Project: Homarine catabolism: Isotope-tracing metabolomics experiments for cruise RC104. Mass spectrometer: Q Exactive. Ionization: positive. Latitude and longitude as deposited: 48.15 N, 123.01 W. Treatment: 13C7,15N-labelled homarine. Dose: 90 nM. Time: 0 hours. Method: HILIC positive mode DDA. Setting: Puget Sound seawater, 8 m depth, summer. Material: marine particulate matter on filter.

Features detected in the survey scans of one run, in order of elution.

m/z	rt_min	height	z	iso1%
626.9093	19.53	7.1e3	-	-
112.0997	19.55	1.3e4	-	-
112.0872	19.55	9.0e3	-	-
204.9942	19.55	7.4e3	-	-
176.1221	19.57	1.1e4	-	-
280.9985	19.57	1.0e4	-	-
353.9806	19.57	1.0e4	-	-
312.0159	19.57	1.0e4	-	-
182.0275	19.57	7.3e3	-	-
142.0479	19.59	1.9e4	-	-
199.9959	19.59	1.2e4	-	-
95.0859	19.59	1.2e4	-	-
117.0661	19.59	8.0e3	-	-
295.9776	19.59	7.6e3	-	-
123.0159	19.62	1.2e4	-	-
113.0711	19.62	1.1e4	-	-
251.1129	19.62	1.0e4	-	-
178.1225	19.62	9.3e3	-	-
199.1691	19.62	7.6e3	-	-
222.9523	19.62	7.1e3	-	-
663.8605	19.64	1.3e4	-	-
418.9513	19.64	1.1e4	-	-
97.0400	19.64	1.1e4	-	-
350.0165	19.64	8.5e3	-	-
150.0266	19.64	8.3e3	-	-
140.0166	19.64	7.2e3	-	-
269.9737	19.64	7.1e3	-	-
145.0187	19.67	1.6e4	-	-
101.0349	19.67	8.9e3	-	-
187.1076	19.69	4.5e4	-	-
142.0476	19.69	1.6e4	-	-
500.9473	19.69	1.0e4	-	-
289.9839	19.71	1.1e4	-	-
160.0034	19.71	9.0e3	-	-
229.9496	19.71	8.7e3	-	-
81.5211	19.74	1.5e4	-	-
301.9516	19.74	1.1e4	-	-
436.3415	19.74	7.3e3	-	-
123.0151	19.76	1.4e4	-	-
123.0551	19.76	1.2e4	-	-
